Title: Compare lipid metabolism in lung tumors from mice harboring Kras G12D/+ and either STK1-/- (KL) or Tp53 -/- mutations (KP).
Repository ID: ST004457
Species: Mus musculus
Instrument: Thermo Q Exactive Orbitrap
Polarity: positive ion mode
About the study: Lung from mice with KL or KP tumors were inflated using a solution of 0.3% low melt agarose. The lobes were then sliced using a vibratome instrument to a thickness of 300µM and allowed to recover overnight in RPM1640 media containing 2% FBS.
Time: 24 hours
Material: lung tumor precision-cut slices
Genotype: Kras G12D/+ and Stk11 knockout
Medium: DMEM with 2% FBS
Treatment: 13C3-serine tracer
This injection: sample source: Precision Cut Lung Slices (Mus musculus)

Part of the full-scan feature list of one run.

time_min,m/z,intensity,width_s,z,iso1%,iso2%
12.24,1528.167,5.7e7,5,1,88,42
12.24,700.527,4.5e7,7,1,40,-
12.24,1461.105,1.5e7,8,-,-,-
12.25,760.584,2.3e9,7,1,48,12
12.25,1520.162,2.3e8,5,1,100,46
12.25,744.590,8.9e7,7,1,45,12
12.28,1510.119,1.5e7,8,1,102,50
12.28,1478.114,1.2e7,5,1,93,50
12.28,1462.113,9.0e6,6,-,-,-
12.29,726.543,1.5e8,7,1,50,14
12.29,818.605,1.0e7,7,-,-,-
12.30,1570.176,1.6e7,11,1,96,-
12.31,750.543,1.3e8,7,1,51,12
12.31,718.538,1.1e8,6,1,43,14
12.31,702.543,2.0e7,6,1,42,11
12.31,1508.163,1.3e7,5,1,98,39
12.31,1554.181,1.0e7,6,1,93,37
12.32,542.541,3.3e7,5,1,29,5
12.32,521.456,1.1e7,6,1,36,-
12.33,748.584,1.2e8,10,1,52,13
12.33,540.535,3.3e7,5,-,-,-
12.33,733.622,2.6e7,6,1,57,38
12.33,541.538,2.2e7,5,-,-,-
12.33,783.636,1.8e7,6,1,45,18
12.34,794.605,1.2e8,5,1,49,14
12.35,1594.178,1.3e7,4,1,100,-
12.35,783.572,1.2e7,15,-,-,-
12.36,752.559,5.8e7,5,1,52,14
12.36,714.618,5.0e7,9,1,56,13
12.36,732.590,9.1e6,6,1,49,-
12.36,1547.180,8.7e6,9,1,61,-
12.37,834.600,3.6e8,5,1,53,15
12.37,803.631,3.5e7,5,1,50,12
12.37,812.654,1.9e7,8,1,65,-
12.37,1568.162,1.0e7,5,1,106,-
12.38,944.769,1.1e8,9,1,70,21
12.38,630.509,1.1e7,5,1,34,10
12.38,792.553,2.0e8,5,1,52,25
12.38,795.628,9.4e6,7,1,61,-
12.40,1544.162,1.5e7,6,1,92,90
12.41,810.600,7.8e8,6,1,50,14
12.41,1596.193,2.3e7,6,1,97,54
12.41,1620.194,1.8e7,4,1,105,59
12.43,1453.139,2.0e7,7,-,-,-
12.43,1578.145,1.5e7,4,1,90,57
12.43,1572.190,1.4e7,7,1,86,44
12.43,721.582,1.0e7,3,-,-,-
12.44,786.600,6.5e8,8,1,50,13
12.44,810.654,4.1e7,9,1,26,-
12.44,771.563,1.8e7,6,1,21,-
12.44,1554.142,1.3e7,4,1,96,56
12.44,1478.152,1.3e7,6,1,84,-
12.45,768.553,3.6e8,7,1,50,19
12.45,1504.167,4.9e7,5,1,93,-
12.45,1528.168,3.7e7,5,1,106,52
12.45,770.605,1.6e7,10,1,61,15
12.45,1436.141,5.9e7,5,1,90,-
12.45,1486.120,2.1e7,5,1,92,-
12.45,1452.136,2.1e7,7,-,-,-
12.45,1536.098,1.1e7,5,1,94,61
12.46,718.574,1.2e9,6,1,45,-
12.46,809.652,7.8e7,9,-,-,-
12.47,744.553,9.6e7,7,1,46,16
12.48,1506.178,2.7e7,7,1,72,29
12.48,1531.187,1.0e7,9,-,-,-
12.49,1438.155,5.9e7,6,1,78,-
12.49,582.509,1.8e7,6,1,40,10
12.49,1488.131,1.2e7,7,1,82,34
12.50,676.527,5.3e7,6,1,40,9
12.50,547.472,1.4e7,6,1,39,-
12.51,1440.170,6.6e7,5,1,77,33
12.52,720.589,1.4e9,7,1,43,11
12.52,1454.149,1.8e7,8,1,90,41
12.52,1480.165,8.6e6,14,1,85,-
12.53,836.616,6.2e7,7,1,53,16
12.53,794.569,3.8e7,6,1,56,26
12.53,550.628,1.4e7,10,-,-,-
12.53,742.572,1.1e7,7,1,41,-
12.53,656.524,8.9e6,6,1,44,-
12.54,779.631,6.7e7,6,1,47,13
12.54,678.544,9.8e6,6,1,55,15
12.56,737.585,1.6e7,5,1,40,8
12.56,730.540,9.3e6,5,1,46,-
12.57,774.600,4.1e7,7,1,42,11
12.58,744.589,1.0e8,6,1,46,-
12.58,870.754,9.8e7,13,1,59,18
12.58,829.647,2.3e7,5,1,49,13
12.58,632.524,1.4e7,6,1,46,14
12.58,903.811,1.3e7,15,-,-,-
12.58,901.804,9.0e6,29,1,36,-
12.59,702.543,2.0e8,6,1,43,9
12.59,794.605,4.3e7,14,1,47,-
12.61,900.801,1.4e7,29,-,-,-
12.62,608.524,2.4e7,7,1,39,10
12.63,706.539,3.4e7,6,1,42,12
12.65,746.605,3.9e8,6,1,44,11
12.65,573.487,1.2e7,6,1,36,-
12.65,663.453,1.8e8,5,1,46,11
12.65,812.616,1.2e8,6,1,52,14
12.65,704.559,4.8e7,5,1,45,11
12.65,770.569,3.1e7,5,1,49,25
12.65,818.605,2.2e7,5,1,53,-
12.65,680.480,1.7e7,5,1,51,14
12.65,732.589,1.1e7,13,1,39,-
12.66,796.621,1.2e8,5,1,53,13
12.66,759.637,1.0e8,5,1,46,15
12.67,776.558,1.4e8,5,1,47,-
12.68,754.574,4.8e7,5,1,50,14
12.69,682.540,3.6e7,6,1,45,10
12.69,548.540,1.1e7,6,1,50,26
12.70,734.604,1.3e7,5,1,54,-
12.70,566.550,9.1e6,5,1,47,20
12.72,1524.194,4.3e7,5,1,85,45
12.72,784.582,1.3e7,8,-,-,-
12.72,762.600,1.2e9,7,1,47,12
12.72,794.708,2.5e7,7,1,51,14
12.72,720.555,1.4e7,6,1,45,12
12.73,1514.151,1.4e7,5,1,90,62
12.74,752.559,2.1e8,6,1,48,-
12.74,820.621,2.3e7,7,1,54,-
12.75,778.574,4.0e7,11,1,46,13
12.77,658.540,3.2e7,6,1,42,9
12.78,558.509,1.3e8,5,1,38,7
12.78,728.558,3.0e7,9,1,47,9
12.78,541.482,1.3e7,4,1,39,7
12.78,770.605,1.1e7,10,1,54,-
12.78,581.599,9.2e6,4,1,45,10
12.79,523.472,3.3e8,5,1,37,7
12.79,822.636,1.3e7,14,1,59,18
12.79,599.610,8.5e6,5,1,38,9
12.82,785.652,1.4e8,10,1,51,13
12.82,754.574,5.6e7,5,1,53,13
12.82,772.621,2.7e7,9,1,46,14
12.82,634.540,2.5e7,5,1,44,11
12.82,697.365,2.3e7,4,1,30,5
12.84,788.616,6.3e8,6,1,49,13
12.84,746.569,1.4e8,6,1,49,17
12.84,1576.225,1.3e7,5,1,113,49
12.86,840.637,1.1e7,11,1,22,-
12.88,838.631,7.2e7,12,1,53,-
12.88,796.585,6.2e7,6,1,52,27
12.88,1599.277,1.5e7,5,1,88,49
12.89,811.668,1.5e9,7,1,54,17
12.89,833.650,1.8e7,7,1,52,-
12.89,1622.329,1.1e7,6,1,125,72
12.92,584.524,1.9e8,7,1,38,-
12.92,761.652,2.4e7,7,1,53,30
12.93,570.573,1.3e7,6,1,36,8
12.94,567.498,1.6e7,6,1,32,-
12.95,549.487,2.8e8,6,1,40,8
12.95,972.734,1.8e7,5,1,57,23
12.95,568.566,1.2e7,5,-,-,-
12.95,589.480,9.5e6,6,1,44,9
12.98,831.694,1.9e7,7,1,52,16
12.98,772.585,9.0e6,8,-,-,-
12.99,658.540,2.5e8,6,1,46,10
12.99,641.513,3.0e7,5,1,45,11
12.99,623.503,1.3e7,6,1,51,8
12.99,663.495,1.0e7,5,1,45,11
13.00,616.529,3.8e7,5,1,42,9
13.00,773.652,1.8e7,7,1,49,15
13.01,787.668,3.4e7,8,1,53,31
13.02,846.754,2.3e8,14,1,57,18
13.02,814.631,7.4e7,9,1,48,14
13.06,776.616,1.2e7,7,1,51,15
13.06,799.668,7.2e7,12,1,53,15
13.07,634.540,2.5e8,5,1,45,10
13.07,617.513,6.0e7,5,1,42,10
13.07,870.754,4.9e7,18,-,-,-
13.07,599.503,3.6e7,6,1,43,7
13.07,837.684,2.2e7,8,1,50,16
13.07,639.495,1.3e7,5,1,48,7
13.07,694.649,1.2e7,20,1,51,16
13.08,822.600,1.1e7,6,1,50,17
13.10,746.605,5.9e7,7,1,44,8
13.11,644.597,4.0e7,6,1,44,10
13.11,871.757,3.1e7,18,-,-,-
13.11,626.586,2.8e7,6,1,47,11
13.11,864.647,1.8e7,8,1,54,16
13.11,822.636,1.3e7,10,1,58,-
13.12,684.555,4.1e7,6,1,43,11
13.12,925.724,2.0e7,16,1,66,22
13.12,537.487,1.8e7,5,1,37,9
13.13,610.540,3.1e8,6,1,41,9
13.13,615.495,1.8e7,6,1,40,-
13.13,575.503,1.9e8,6,1,40,9
13.13,593.513,1.4e7,6,1,41,8
13.14,840.647,2.3e7,9,1,52,14
13.15,920.770,7.6e8,18,1,66,24
13.15,970.785,8.4e7,18,-,-,-
13.18,748.621,5.7e7,7,1,45,12
13.18,816.693,3.8e7,6,1,26,5
13.18,802.631,9.6e6,8,1,47,19
13.19,971.788,5.7e7,17,-,-,-
13.19,730.574,3.0e7,7,1,48,12
13.19,565.566,1.5e7,6,1,37,8
13.20,780.590,5.1e7,7,1,50,15
13.21,660.556,8.1e7,5,1,44,9
13.21,824.652,7.7e7,6,1,51,13
13.21,972.792,2.1e7,18,1,27,-
13.21,643.529,1.5e7,5,1,42,11
13.21,825.683,1.1e7,6,1,57,15
13.21,772.621,9.8e6,7,1,45,-
13.25,926.816,2.5e7,11,1,58,-
13.25,568.534,1.3e7,5,1,38,10
13.25,603.571,1.1e7,5,1,37,10
13.26,636.556,7.7e7,5,1,40,9
13.26,784.666,2.3e7,4,1,53,38
13.26,774.637,2.2e7,5,1,42,13
13.26,929.826,1.4e7,13,1,53,25
13.26,890.663,1.4e7,5,1,58,17
13.27,690.618,3.5e7,15,1,51,12
13.27,601.519,2.8e7,5,1,42,11
13.27,804.590,1.7e7,5,1,49,-
13.28,809.650,1.1e7,4,1,48,-
13.29,787.668,7.6e8,6,1,51,19
13.30,810.682,2.5e7,5,1,50,30
13.32,1600.345,1.8e7,5,1,104,58
13.34,771.637,1.3e7,6,1,42,12
13.34,822.739,2.8e7,8,1,51,15
13.36,813.684,2.1e9,9,1,53,18
13.36,1626.361,5.3e7,6,1,107,65
13.37,836.668,1.5e7,13,-,-,-
13.40,835.665,2.8e7,14,-,-,-
13.41,790.632,1.3e7,8,1,48,-
13.43,627.641,2.2e7,4,1,37,9
13.43,609.630,1.5e7,5,1,48,8
13.43,866.663,1.5e7,13,1,59,-
13.47,586.540,4.6e8,6,1,40,8
13.47,569.513,3.8e7,5,1,36,8
13.47,591.495,2.9e7,6,1,45,8
13.48,551.503,9.7e8,6,1,40,8
13.48,1160.002,9.3e6,4,1,78,28
13.49,824.652,1.1e7,9,1,56,17
13.50,509.492,2.7e7,5,1,36,6
13.50,816.647,2.3e7,10,1,49,14
13.51,527.503,1.7e7,6,1,36,8
13.51,544.530,1.2e7,5,1,35,9
13.53,725.396,1.8e7,5,1,32,5
13.54,620.597,2.1e7,6,1,48,13
13.54,602.586,2.0e7,6,1,41,10
13.54,974.749,2.0e7,5,1,62,25
13.56,839.699,8.2e7,6,1,59,17
13.56,901.724,2.0e7,16,1,64,-
13.57,896.770,9.0e8,16,1,63,21
13.60,789.684,1.3e8,6,-,-,-
13.60,642.545,1.2e8,6,1,44,-
13.60,625.519,3.0e7,5,1,39,-
13.60,792.694,2.5e7,7,1,25,-
13.60,858.753,2.0e7,20,1,54,-
13.62,612.556,1.9e8,6,1,42,9
13.62,790.687,7.7e7,7,-,-,-
13.62,791.690,6.3e7,6,-,-,-
13.62,617.511,8.7e6,7,-,-,-
13.63,646.613,2.8e8,6,1,46,14
13.63,628.602,2.2e8,6,1,45,12
13.63,577.519,2.1e8,6,1,40,9
13.63,595.529,1.3e7,6,1,40,9
13.63,668.594,1.2e7,6,1,55,15
13.65,842.663,2.4e7,12,1,52,-
13.67,535.508,1.4e7,7,1,40,7
13.67,570.545,1.1e7,7,1,38,8
13.68,553.519,1.1e7,7,1,41,12
13.68,815.699,3.8e8,8,1,62,43
13.68,801.684,2.0e8,8,1,51,15
13.70,686.571,4.8e7,6,1,46,9
13.71,601.519,5.9e7,6,1,42,-
13.72,618.545,1.1e8,6,1,43,8
13.73,644.561,4.1e8,6,1,47,10
13.73,627.534,1.1e8,7,1,44,9
13.73,609.524,1.3e7,6,1,40,13
13.75,649.516,2.6e7,6,1,43,11
13.75,853.795,1.8e8,18,1,55,17
13.75,851.789,7.8e7,17,-,-,-
13.75,827.699,2.8e7,14,1,60,19
13.75,903.810,2.5e7,20,1,62,32
13.75,666.639,1.6e7,5,1,52,13
13.75,900.801,1.6e7,15,1,64,29
13.75,655.602,1.6e7,6,1,51,12
13.75,866.663,1.0e7,7,1,51,-
13.75,880.774,1.0e7,17,1,67,-
13.75,908.769,8.7e6,23,1,69,25
13.76,850.632,9.2e6,7,1,61,21
13.80,850.785,1.3e8,17,-,-,-
13.80,852.792,2.7e7,17,-,-,-
13.80,996.801,2.2e7,15,-,-,-
13.80,740.676,2.1e7,10,1,46,12
13.80,594.545,1.2e7,5,1,38,7
13.81,662.571,9.4e7,6,1,46,10
13.81,892.678,2.4e7,7,1,48,18
13.81,856.805,8.8e6,18,1,49,29
13.82,645.545,1.7e7,5,1,45,12
13.83,997.804,1.5e7,16,-,-,-
13.85,620.561,1.1e8,6,1,41,9
13.85,603.534,8.4e7,8,1,46,10
13.86,868.679,2.3e7,9,1,48,-
13.86,951.740,1.2e7,13,-,-,-
13.86,625.516,1.0e7,6,1,43,-
13.88,638.571,6.0e7,10,1,42,10
13.88,652.550,1.4e7,7,1,45,-
13.91,946.785,2.7e8,18,1,68,24
13.91,596.561,2.7e7,5,1,41,8
13.91,877.724,2.1e7,13,1,57,19
13.91,561.524,1.1e7,6,1,37,8
13.92,579.534,1.3e7,6,1,41,8
13.93,634.613,8.8e6,13,1,46,-
13.94,648.628,6.6e7,6,1,64,66
13.95,872.770,7.0e8,15,1,62,20
13.95,593.597,1.2e7,5,1,42,9
13.95,688.587,1.1e7,6,1,49,12
13.96,834.754,2.4e7,14,1,59,18
13.96,834.679,1.2e7,4,1,57,39
13.97,812.697,7.7e7,5,1,54,38
13.97,794.686,2.3e7,5,1,56,37
13.98,927.811,4.9e7,23,1,58,-
13.99,646.576,8.1e7,5,1,47,10
13.99,629.550,3.1e7,5,1,45,9
13.99,803.700,2.1e7,6,1,54,36
14.00,773.652,1.0e7,6,1,50,19
14.02,631.602,1.6e7,6,1,34,9
14.07,1630.392,2.5e7,6,1,107,67
14.08,815.700,1.6e9,8,1,54,19
14.08,837.681,3.1e7,10,1,53,20
14.14,796.739,3.4e7,19,1,53,-
14.15,622.613,1.0e8,6,1,50,27
14.15,604.602,9.6e7,5,1,47,26
14.15,841.714,4.9e7,19,1,53,18
14.19,555.534,5.0e7,5,1,35,8
14.19,655.672,3.6e7,6,1,47,11
14.19,637.662,2.7e7,6,1,46,11
14.19,716.633,2.6e7,15,1,53,15
14.19,538.527,2.0e7,5,-,-,-
14.22,648.629,4.9e8,6,1,49,17
14.22,630.618,3.9e8,6,1,48,16
14.22,670.610,2.3e7,7,1,44,16
14.22,570.545,1.2e7,6,1,33,7
14.22,553.519,8.7e6,5,1,43,-
14.23,1296.250,1.2e7,5,1,97,57
14.29,814.713,1.1e7,6,-,-,-
14.29,614.571,7.3e7,6,1,39,9
14.29,767.695,1.4e7,19,-,-,-
14.30,579.534,1.2e8,6,1,40,7
14.32,922.785,4.5e8,18,-,-,-
14.32,924.792,1.0e8,17,-,-,-
14.33,766.691,2.6e7,19,-,-,-
14.35,923.788,3.0e8,18,-,-,-
14.35,628.551,3.5e7,6,1,43,11
14.35,840.707,2.6e7,13,-,-,-
14.35,844.678,2.4e7,14,-,-,-
14.35,927.740,2.3e7,14,-,-,-
14.35,753.427,2.0e7,6,1,32,5
14.35,577.516,1.8e7,6,1,39,-
14.36,537.524,2.0e8,5,1,37,7
14.36,555.534,1.5e8,5,1,42,8
14.36,572.561,1.2e8,6,1,39,8
14.38,666.618,1.4e8,16,1,49,12
14.38,925.796,2.5e7,19,-,-,-
14.38,646.577,1.5e7,6,1,46,-
14.38,928.744,1.4e7,14,1,37,9
14.38,845.682,1.3e7,14,-,-,-
14.38,631.566,1.1e7,6,1,41,10
14.45,817.715,1.8e8,8,1,63,64
14.45,674.644,1.8e7,6,1,51,20
14.45,870.694,1.6e7,23,1,59,18
14.45,885.773,1.6e7,28,-,-,-
14.45,656.633,1.3e7,6,1,44,19
14.45,918.695,1.1e7,8,1,55,16
14.46,626.635,1.0e8,6,1,39,8
14.46,624.629,6.1e7,6,-,-,-
14.46,625.632,5.3e7,6,-,-,-
14.49,640.587,4.5e7,7,1,46,9
14.49,605.550,4.1e7,6,1,43,8
14.49,632.634,1.8e7,7,1,43,-
14.49,690.603,1.1e7,7,1,49,12
14.50,884.770,2.5e7,28,-,-,-
14.50,852.647,1.3e7,7,1,52,22
14.50,958.785,1.2e7,14,1,62,25
14.51,598.577,2.9e7,7,1,42,-
14.51,654.566,2.9e7,7,1,45,11
14.51,668.654,1.6e7,6,1,45,15
14.52,581.550,2.2e7,7,1,43,11
14.52,563.539,2.2e7,6,1,41,10
14.55,648.593,2.9e7,7,1,44,11
14.55,631.566,1.4e7,8,1,41,-
14.56,829.715,3.4e7,9,1,54,16
14.57,650.644,1.2e8,6,-,-,-
14.57,652.651,9.3e7,6,1,39,8
14.57,651.648,8.5e7,6,-,-,-
14.57,728.582,2.9e7,6,1,48,11
14.57,770.680,1.0e7,19,1,57,21
14.59,646.577,1.2e7,7,1,46,-
14.60,636.629,4.5e7,6,1,49,18
14.60,618.618,3.8e7,6,1,47,17
14.60,972.801,3.3e7,52,-,-,-
14.60,894.695,2.2e7,9,1,56,-
14.60,672.592,1.9e7,6,1,45,9
14.63,973.804,2.3e7,51,1,37,-
14.73,704.582,1.7e7,6,1,45,13
14.74,903.740,1.5e7,17,1,65,-
14.78,926.816,1.5e7,40,-,-,-
